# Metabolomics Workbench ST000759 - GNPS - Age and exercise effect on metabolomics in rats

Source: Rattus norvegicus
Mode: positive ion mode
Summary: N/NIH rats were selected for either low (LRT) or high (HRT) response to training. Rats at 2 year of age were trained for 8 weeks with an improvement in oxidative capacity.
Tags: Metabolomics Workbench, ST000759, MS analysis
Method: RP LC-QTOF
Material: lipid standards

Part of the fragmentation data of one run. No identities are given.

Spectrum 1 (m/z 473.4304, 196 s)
88.077:5 88.113:100 413.268:18 473.432:92

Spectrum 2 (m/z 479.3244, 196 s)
59.063:10 88.113:100 89.117:21 479.323:39

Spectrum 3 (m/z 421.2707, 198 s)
88.117:7 113.001:33 169.026:100 256.964:7 257.000:35 257.042:7 300.939:6 300.995:9 313.998:8 326.036:6 338.963:8 421.269:97

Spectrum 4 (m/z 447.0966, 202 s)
167.034:13 207.034:33 223.062:100 280.895:12 280.964:16 296.929:17 326.910:15 341.022:43 343.009:14 364.980:16 384.963:29 386.910:10 429.077:23 429.101:33

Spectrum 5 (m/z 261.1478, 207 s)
82.998:9 96.958:8 98.975:100 99.984:40 102.134:19 140.002:26 140.962:12 141.013:45 141.043:93 157.020:20 164.923:12 200.970:20 201.064:41 244.158:15

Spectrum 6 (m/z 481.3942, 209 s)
88.113:40 89.119:29 90.119:7 207.031:8 224.067:10 256.994:20 282.053:5 327.284:9 338.970:5 413.269:22 421.073:6 421.204:12 421.263:8 481.399:100

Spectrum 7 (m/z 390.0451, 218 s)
149.018:25 260.900:25 267.927:25 269.876:68 283.998:26 304.922:63 306.150:45 329.902:47 329.984:47 330.018:28 355.281:29 371.905:70 373.302:30 373.336:100

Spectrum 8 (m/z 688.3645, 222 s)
89.061:7 105.070:9 133.085:19 177.112:11 285.170:11 355.067:10 431.229:25 503.304:88 549.268:15 551.284:56 653.120:13 671.346:70 671.490:15 688.367:100

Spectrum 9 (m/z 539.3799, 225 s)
59.063:14 105.031:2 149.023:1 224.059:2 284.049:2 374.966:2 413.256:1 418.949:2 479.044:4 479.269:7 495.309:20 504.116:3 521.293:1 539.382:100

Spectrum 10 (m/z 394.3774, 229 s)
59.063:100 149.023:54 150.027:72 151.028:87 152.031:31 168.037:10 169.039:14 170.042:8 195.125:13 264.154:11 281.164:12 282.168:13 377.329:20 394.381:93

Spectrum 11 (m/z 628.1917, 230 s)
207.032:9 223.064:24 266.999:23 281.051:21 297.083:8 341.017:21 355.070:93 371.102:100 429.089:16 445.119:28 593.156:8 611.169:6 628.194:71

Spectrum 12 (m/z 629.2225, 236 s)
223.064:26 224.064:15 266.999:22 268.000:16 281.051:17 282.052:16 341.018:14 342.018:17 355.070:63 356.071:90 371.102:63 372.102:100 430.090:18 446.120:33

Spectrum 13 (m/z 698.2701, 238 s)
88.113:30 231.108:3 429.093:5 489.060:1 594.147:7 636.247:6 638.166:4 663.167:6 698.265:100

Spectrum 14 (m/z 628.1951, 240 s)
207.032:8 223.064:24 267.000:22 281.051:21 297.083:7 341.018:18 355.070:91 371.101:100 429.087:16 445.120:26 593.159:9 611.169:6 628.193:73

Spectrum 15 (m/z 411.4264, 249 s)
88.114:100 102.127:6 149.023:30 150.027:41 151.030:45 152.031:11 167.032:11 169.038:8 310.181:9 324.325:25 351.076:5 351.259:5 394.294:81 411.430:49

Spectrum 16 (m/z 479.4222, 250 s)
88.114:100 89.117:23

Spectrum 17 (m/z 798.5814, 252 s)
149.023:22 167.033:7 279.159:9 391.283:100 798.584:16

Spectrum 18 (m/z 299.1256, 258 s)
96.951:20 112.923:6 130.939:100 153.015:7 180.974:5 187.000:93 194.922:4 238.852:7 238.927:9 239.018:5 243.063:48 281.053:17 282.141:6 299.126:73

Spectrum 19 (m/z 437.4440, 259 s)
88.114:49 100.113:19 149.023:73 150.026:31 167.033:11 168.035:7 262.153:6 279.160:7 280.163:10 350.343:9 377.275:16 391.281:10 392.287:100 437.448:57

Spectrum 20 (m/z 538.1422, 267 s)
207.033:42 223.063:64 281.050:100 297.083:17 299.063:13 326.959:5 415.039:6 503.108:10 521.116:38 538.143:57

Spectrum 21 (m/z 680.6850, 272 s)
343.348:100 663.462:12 680.686:39

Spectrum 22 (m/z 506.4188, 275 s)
88.113:65 102.130:4 116.106:5 116.143:16 471.225:8 506.422:100

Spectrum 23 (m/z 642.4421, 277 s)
105.071:8 239.236:25 367.282:4 385.292:64 487.341:39 505.352:100 625.409:75 642.436:86

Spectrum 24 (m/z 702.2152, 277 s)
207.030:4 223.063:11 266.998:11 281.053:14 297.082:7 315.096:2 341.018:21 355.069:49 371.101:47 429.089:29 445.120:31 519.142:4 667.176:13 702.210:100

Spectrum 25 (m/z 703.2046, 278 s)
223.064:7 281.051:8 341.016:13 342.016:11 355.071:20 356.071:28 371.099:22 372.101:27 429.083:12 430.089:24 445.119:10 446.120:21 668.178:11 703.210:100

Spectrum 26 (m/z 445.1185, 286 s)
280.964:6 322.916:6 338.840:18 338.899:12 341.011:100 341.034:24 383.037:6 384.900:13 428.381:41 429.087:48 445.119:21

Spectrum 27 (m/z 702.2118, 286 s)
207.032:7 223.064:22 267.000:20 281.052:29 297.083:15 315.091:5 341.018:43 355.070:92 371.102:86 429.089:68 445.120:63 519.138:6 667.175:22 702.212:100

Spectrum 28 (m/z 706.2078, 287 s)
343.015:11 357.068:21 358.068:8 359.066:11 373.099:18 374.100:9 375.099:10 431.086:14 433.088:12 447.116:11 448.118:8 449.117:12 671.176:11 706.209:100

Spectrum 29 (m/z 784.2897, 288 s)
100.113:15 135.062:2 197.077:2 460.952:5 522.963:4 599.035:4 611.037:17 661.047:1 673.031:2 677.077:7 689.070:3 749.119:3 749.272:1 784.289:100

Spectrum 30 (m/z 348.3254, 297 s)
98.985:33 100.111:5 113.059:20 174.993:7 176.991:12 183.985:7 253.000:17 254.987:6 288.041:6 313.239:9 331.003:54 331.174:6 331.247:5 348.327:100
